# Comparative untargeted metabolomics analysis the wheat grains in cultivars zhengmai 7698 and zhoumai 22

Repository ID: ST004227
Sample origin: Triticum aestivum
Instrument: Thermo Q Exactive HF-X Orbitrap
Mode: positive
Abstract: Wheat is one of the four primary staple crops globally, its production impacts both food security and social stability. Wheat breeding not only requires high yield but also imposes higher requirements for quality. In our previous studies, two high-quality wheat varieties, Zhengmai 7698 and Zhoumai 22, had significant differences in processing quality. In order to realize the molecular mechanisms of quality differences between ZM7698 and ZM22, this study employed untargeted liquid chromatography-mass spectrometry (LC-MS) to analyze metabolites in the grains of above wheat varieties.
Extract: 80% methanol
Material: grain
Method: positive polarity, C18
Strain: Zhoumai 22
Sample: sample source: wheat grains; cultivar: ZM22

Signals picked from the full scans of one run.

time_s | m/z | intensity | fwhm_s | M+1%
593 | 282.5259 | 6.7e6 | 7 | -
593 | 282.3701 | 2.7e7 | 7 | -
593 | 303.9305 | 1.2e7 | 9 | -
593 | 461.2036 | 1.2e7 | 6 | -
593 | 698.5117 | 6.6e6 | 3 | -
593 | 597.2384 | 6.6e6 | 4 | -
594 | 529.2512 | 2.9e7 | 7 | 29
594 | 746.5670 | 5.6e6 | 2 | -
594 | 300.9653 | 1.1e7 | 7 | -
594 | 349.2114 | 9.3e6 | 5 | -
594 | 320.2260 | 8.8e6 | 8 | -
594 | 288.2872 | 8.8e6 | 11 | -
594 | 467.2771 | 8.0e6 | 5 | -
595 | 647.5032 | 3.0e7 | 11 | -
595 | 282.2451 | 2.4e7 | 5 | -
595 | 467.3132 | 1.9e7 | 5 | 39
595 | 301.7544 | 1.5e7 | 8 | -
595 | 433.2325 | 1.1e7 | 6 | -
595 | 520.3404 | 1.0e7 | 17 | -
595 | 249.2489 | 9.7e6 | 10 | -
595 | 754.5371 | 6.8e6 | 8 | -
595 | 724.6650 | 5.4e6 | 3 | -
595 | 502.2063 | 5.2e6 | 3 | -
595 | 238.2531 | 4.0e6 | 3 | -
595 | 634.1499 | 4.3e6 | 4 | -
595 | 563.8049 | 4.0e6 | 3 | -
596 | 282.3338 | 2.5e7 | 3 | -
596 | 304.3223 | 2.5e7 | 2 | -
596 | 282.2191 | 1.7e7 | 5 | -
596 | 633.1502 | 5.6e6 | 9 | -
596 | 498.9006 | 5.4e6 | 3 | -
596 | 338.2363 | 4.0e6 | 4 | -
596 | 282.3607 | 2.1e7 | 2 | -
596 | 320.2351 | 2.1e7 | 14 | -
596 | 304.3529 | 2.0e7 | 3 | -
596 | 282.3428 | 1.9e7 | 3 | -
596 | 648.5059 | 1.3e7 | 8 | -
596 | 434.2191 | 1.2e7 | 7 | -
596 | 382.2802 | 8.5e6 | 7 | -
596 | 588.5436 | 7.2e6 | 13 | -
596 | 430.9136 | 7.1e6 | 5 | -
596 | 304.5366 | 5.9e6 | 2 | -
596 | 192.1829 | 4.7e6 | 4 | -
596 | 521.3441 | 4.3e6 | 10 | -
596 | 304.3314 | 1.9e7 | 2 | -
596 | 485.2866 | 5.5e6 | 2 | -
597 | 164.1516 | 4.9e6 | 5 | -
597 | 632.5276 | 4.6e6 | 4 | -
597 | 524.2728 | 4.2e6 | 3 | -
597 | 119.0857 | 4.1e6 | 4 | -
597 | 545.4028 | 4.0e6 | 5 | -
597 | 304.3600 | 2.7e7 | 10 | 23
597 | 304.2228 | 2.6e7 | 8 | 24
597 | 282.3661 | 2.3e7 | 4 | -
597 | 304.2110 | 1.1e7 | 6 | -
597 | 282.2352 | 1.1e7 | 2 | -
597 | 283.3200 | 5.5e6 | 2 | -
597 | 283.2482 | 4.5e6 | 5 | -
597 | 873.5421 | 4.3e6 | 3 | -
598 | 304.3045 | 2.7e7 | 6 | -
598 | 304.2053 | 1.7e7 | 12 | -
598 | 331.2609 | 1.1e7 | 5 | -
598 | 378.2979 | 5.6e6 | 3 | -
598 | 501.3763 | 4.0e6 | 15 | -
598 | 606.4832 | 1.7e7 | 6 | -
598 | 304.3383 | 8.0e6 | 4 | -
598 | 738.5031 | 5.6e6 | 9 | -
598 | 882.7417 | 5.5e6 | 3 | -
598 | 568.5663 | 4.8e6 | 6 | -
599 | 282.1850 | 1.1e7 | 7 | -
599 | 584.4891 | 7.1e6 | 4 | -
599 | 881.7379 | 5.8e6 | 5 | -
599 | 770.5024 | 3.9e6 | 6 | -
599 | 966.6123 | 3.9e6 | 7 | -
600 | 304.1884 | 8.3e6 | 5 | -
600 | 245.2266 | 5.4e6 | 11 | -
600 | 413.3237 | 5.3e6 | 25 | -
600 | 531.4860 | 5.3e6 | 6 | -
600 | 1108.7858 | 4.5e6 | 9 | -
600 | 1106.7736 | 8.0e6 | 7 | -
600 | 304.5874 | 5.2e6 | 5 | -
601 | 335.2431 | 2.6e7 | 6 | 33
601 | 621.4166 | 2.1e7 | 6 | 45
601 | 693.3246 | 1.4e7 | 5 | 53
601 | 263.2372 | 1.3e7 | 7 | 26
601 | 281.2477 | 9.1e6 | 5 | -
601 | 769.4986 | 8.2e6 | 14 | -
601 | 607.4874 | 7.4e6 | 5 | -
601 | 866.6688 | 6.6e6 | 13 | 59
601 | 487.2974 | 6.5e6 | 5 | -
601 | 816.5743 | 5.3e6 | 7 | -
601 | 1231.8766 | 4.9e6 | 5 | 96
601 | 335.1667 | 4.5e6 | 6 | -
601 | 379.3357 | 4.2e6 | 5 | -
601 | 600.4376 | 1.9e7 | 5 | 30
601 | 337.2051 | 1.9e7 | 6 | 19
601 | 509.2792 | 1.9e7 | 6 | 33
601 | 929.6552 | 1.7e7 | 6 | 54
601 | 605.4528 | 1.4e7 | 6 | 44
601 | 304.3165 | 8.0e6 | 2 | -
